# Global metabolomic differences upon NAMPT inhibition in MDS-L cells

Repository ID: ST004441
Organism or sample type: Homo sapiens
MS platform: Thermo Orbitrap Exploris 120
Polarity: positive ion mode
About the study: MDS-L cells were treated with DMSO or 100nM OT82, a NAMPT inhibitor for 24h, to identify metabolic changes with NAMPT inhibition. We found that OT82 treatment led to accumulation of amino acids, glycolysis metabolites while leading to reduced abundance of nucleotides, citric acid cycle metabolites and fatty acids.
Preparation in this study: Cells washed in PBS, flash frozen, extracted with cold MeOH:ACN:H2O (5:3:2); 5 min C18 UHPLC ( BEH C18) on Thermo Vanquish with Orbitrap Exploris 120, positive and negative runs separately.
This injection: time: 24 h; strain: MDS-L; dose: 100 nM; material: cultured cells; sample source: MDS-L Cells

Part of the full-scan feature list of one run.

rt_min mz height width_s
4.27 288.891 2.9e4 4
4.28 90.510 4.8e4 4
4.28 184.989 3.4e4 6
4.28 391.285 3.4e4 5
4.28 89.002 3.1e4 7
4.28 519.139 3.0e4 4
4.28 408.788 3.0e4 4
4.28 365.194 3.3e4 12
4.28 98.016 1.3e5 1
4.29 156.966 4.0e5 16
4.29 203.085 2.1e5 19
4.29 133.975 8.7e4 5
4.29 143.959 8.1e4 2
4.29 130.979 4.6e4 6
4.29 289.889 4.4e4 5
4.29 169.086 4.1e4 8
4.29 129.066 3.7e4 4
4.29 114.073 3.3e4 4
4.29 142.978 3.0e4 2
4.29 106.022 3.9e4 4
4.29 69.070 3.8e4 3
4.29 207.985 3.6e4 2
4.29 128.042 3.4e4 9
4.30 79.021 5.4e4 3
4.30 206.938 4.4e4 14
4.30 113.517 4.1e4 3
4.30 222.112 3.4e4 5
4.30 299.258 3.3e4 5
4.30 134.973 3.3e4 9
4.30 168.066 3.1e4 3
4.31 101.012 6.9e4 2
4.31 236.957 5.1e4 13
4.31 110.009 3.6e4 2
4.31 146.961 3.1e4 4
4.31 156.991 3.7e5 3
4.31 100.014 2.0e5 2
4.32 99.515 6.8e4 2
4.32 194.982 5.2e4 5
4.32 179.064 3.4e4 15
4.33 100.513 5.4e4 8
4.33 119.536 3.2e4 2
4.33 112.520 1.5e5 6
4.33 78.501 6.0e4 2
4.33 96.045 3.0e4 10
4.33 89.008 2.6e5 6
4.33 154.486 4.4e4 5
4.33 96.011 3.9e4 4
4.33 117.027 3.8e4 5
4.33 73.065 3.4e4 2
4.33 173.980 3.2e4 6
4.33 104.030 3.1e4 5
4.33 137.964 3.0e4 2
4.34 100.014 2.1e5 3
4.34 143.959 6.9e4 3
4.34 79.997 3.7e4 1
4.34 86.060 3.3e4 2
4.34 119.029 1.6e5 10
4.34 189.980 4.3e4 4
4.34 92.006 2.9e4 4
4.35 184.985 4.4e5 1
4.35 173.001 4.0e4 10
4.35 357.952 3.6e4 8
4.35 111.044 3.3e4 12
4.35 204.088 3.2e4 5
4.35 163.133 3.1e4 10
4.36 133.975 7.6e4 2
4.36 193.999 3.5e4 9
4.36 249.593 3.3e4 4
4.36 188.458 3.1e4 4
4.36 156.991 2.8e5 2
4.36 163.984 4.8e4 3
4.36 72.937 3.8e4 7
4.36 139.003 3.4e4 2
4.37 168.065 4.1e4 2
4.37 170.961 3.5e4 15
4.37 133.927 3.2e4 3
4.37 194.118 3.1e4 1
4.37 184.986 4.6e5 1
4.37 113.030 7.9e4 3
4.37 249.957 3.2e4 4
4.37 119.086 4.4e5 35
4.37 128.107 3.6e4 4
4.37 87.505 3.5e4 10
4.38 101.012 8.7e4 4
4.38 100.014 1.8e5 3
4.38 98.016 1.1e5 4
4.38 143.959 6.4e4 1
4.38 135.945 4.6e4 7
4.38 249.970 3.5e4 4
4.38 247.468 3.2e4 2
4.38 117.028 3.1e4 5
4.39 133.975 8.1e4 5
4.39 89.011 6.7e4 4
4.39 69.495 4.0e4 8
4.39 120.026 3.1e4 5
4.39 519.139 2.9e4 2
4.39 184.986 4.6e5 4
4.39 156.991 2.7e5 4
4.39 311.453 3.7e4 2
4.39 243.159 3.3e4 2
4.40 112.520 1.3e5 3
4.40 181.996 7.0e4 3
4.40 113.029 6.9e4 1
4.40 356.863 3.4e4 9
4.40 136.076 3.0e4 3
4.40 290.913 2.9e4 4
4.41 101.012 5.8e4 4
4.41 84.960 3.5e4 2
4.42 87.506 3.3e4 2
4.42 391.284 3.4e4 3
4.42 141.091 3.2e4 5
4.42 318.792 3.2e4 4
4.42 69.495 3.2e4 4
4.43 100.014 1.5e5 1
4.43 142.086 3.4e4 4
4.43 339.860 3.2e4 18
4.43 143.959 7.2e4 6
4.43 336.803 3.2e4 2
4.43 112.976 3.1e4 3
4.43 137.964 3.0e4 7
4.44 119.029 1.4e5 4
4.44 176.950 3.4e4 5
4.44 289.889 3.4e4 16
4.44 98.016 1.2e5 4
4.45 113.029 6.5e4 3
4.46 184.986 4.1e5 3
4.46 100.014 1.9e5 5
4.46 181.996 5.9e4 2
4.46 80.050 3.3e4 13
4.46 155.967 3.2e4 6
4.46 519.139 3.1e4 10
4.46 69.495 3.0e4 2
4.46 167.977 3.0e4 14
4.47 69.994 3.2e4 4
4.47 106.022 3.2e4 3
4.47 91.028 1.5e5 26
4.47 133.927 3.4e4 2
4.47 194.982 3.2e4 10
4.48 99.515 9.1e4 4
4.48 114.526 4.1e4 7
4.48 156.102 3.0e4 6
4.49 114.961 3.4e4 8
4.49 371.101 3.2e4 4
4.49 172.996 4.9e4 4
4.49 113.029 3.8e4 2
4.49 249.957 3.6e4 4
4.50 101.012 8.5e4 4
4.51 172.097 3.1e4 4
4.51 224.128 2.9e4 11
4.51 115.964 2.9e5 3
4.51 96.515 3.5e4 5
4.51 173.980 3.3e4 2
4.51 97.534 3.0e4 4
4.51 113.029 4.4e4 2
4.51 69.495 3.7e4 2
4.52 79.997 3.3e4 16
4.52 90.510 3.6e4 2
4.52 131.162 3.0e4 7
4.53 184.986 4.2e5 4
4.53 143.959 5.7e4 2
4.53 191.935 3.3e4 1
4.53 78.500 3.2e4 2
4.54 133.975 6.2e4 26
4.54 112.520 8.1e4 3
4.55 87.506 3.3e4 5
4.55 156.991 1.7e5 7
4.55 101.012 8.1e4 5
4.55 181.996 4.7e4 5
4.55 113.029 4.5e4 1
4.55 127.075 3.2e4 10
4.56 108.015 3.3e4 4
4.56 115.964 2.7e5 10
4.56 119.029 1.2e5 3
4.56 98.016 9.0e4 5
4.56 143.959 7.2e4 1
4.57 114.972 3.0e5 10
4.57 111.044 3.0e4 5
4.58 70.013 2.7e5 6
4.58 72.937 3.5e4 15
4.58 112.976 3.4e4 2
4.58 78.500 3.1e4 6
4.59 87.505 3.5e4 2
4.60 100.014 2.0e5 6
4.60 181.996 4.4e4 4
4.60 112.520 6.6e4 3
4.60 113.029 5.5e4 6
4.61 119.029 9.9e4 5
4.61 86.506 3.4e4 7
4.61 120.027 2.9e4 4
4.61 101.012 7.4e4 4
4.61 114.526 3.3e4 4
4.61 249.957 3.0e4 4
4.62 90.508 4.0e5 1
4.62 179.493 3.2e4 4
4.63 112.520 4.9e4 2
4.63 87.505 4.8e4 4
4.64 73.065 4.2e4 14
4.64 140.070 3.0e4 5
4.64 104.522 2.9e4 3
4.65 98.016 8.2e4 2
4.65 231.916 3.7e4 9
4.65 270.887 3.2e4 10
4.65 89.002 3.0e4 16
4.65 117.982 3.2e4 8
4.65 83.039 3.7e4 4
4.65 177.974 3.4e4 5
4.65 78.500 3.1e4 2
4.66 112.520 7.7e4 5
4.66 301.474 3.1e4 7
4.66 70.013 3.5e5 5
4.66 119.029 8.3e4 2
4.67 143.959 8.1e4 8
4.67 78.500 3.1e4 1
4.69 114.022 3.1e4 2
4.69 119.029 7.5e4 5
4.70 100.014 1.9e5 7
4.70 98.016 7.7e4 4
4.71 68.994 4.7e5 4
4.71 149.045 3.4e4 9
4.71 74.531 3.0e4 2
4.71 306.892 2.9e4 2
4.71 101.012 8.1e4 5
4.72 115.964 2.1e5 2
4.72 156.991 1.2e5 8
4.72 172.996 3.2e4 3
4.73 87.506 5.7e4 10
4.73 181.996 4.5e4 4
4.74 78.500 3.6e4 2
4.74 163.133 3.5e4 18
4.74 277.860 3.0e4 16
4.74 112.520 4.4e4 1
4.74 119.517 3.3e4 11
4.75 270.887 3.4e4 16
4.75 289.889 3.0e4 6
4.76 143.959 8.7e4 2
4.76 113.029 5.9e4 5
4.76 68.993 4.1e5 2
4.76 115.964 2.1e5 2
4.77 94.546 3.4e4 7
4.77 172.995 3.1e4 5
4.77 142.086 3.0e4 13
4.78 98.016 6.1e4 3
4.78 143.959 8.9e4 4
4.79 181.996 3.3e4 1
4.79 100.513 3.9e4 12
4.79 109.524 2.9e4 7
4.80 68.993 4.2e5 6
4.80 231.916 3.6e4 6
4.80 140.070 3.1e4 4
4.81 112.520 5.2e4 6
4.81 115.964 2.1e5 9
4.82 98.016 6.1e4 2
4.82 110.009 3.2e4 7
4.82 119.029 9.6e4 6
4.83 78.500 3.6e4 5
4.83 264.873 2.9e4 26
4.84 90.507 4.7e5 2
4.85 101.011 6.1e4 3
4.85 98.016 5.0e4 1
4.85 143.959 9.6e4 2
4.86 113.030 4.6e4 5
4.87 100.014 1.9e5 11
4.87 98.016 4.6e4 4
4.87 78.500 4.5e4 3
4.87 97.029 3.0e4 24
4.88 112.520 5.0e4 3
4.88 181.996 4.4e4 4
4.88 127.979 3.3e4 15
4.89 101.012 6.8e4 2
4.90 143.959 8.5e4 3
4.90 273.892 5.1e4 10
4.90 156.966 1.9e5 10
4.90 100.033 3.3e4 2
4.91 98.016 4.7e4 2
4.92 113.029 3.8e4 2
4.93 68.993 3.7e5 4
4.94 119.029 7.8e4 3
4.95 112.520 4.5e4 5
4.96 113.029 5.8e4 2
4.96 139.003 3.4e4 16
4.96 181.996 2.9e4 3
4.98 119.029 7.6e4 1
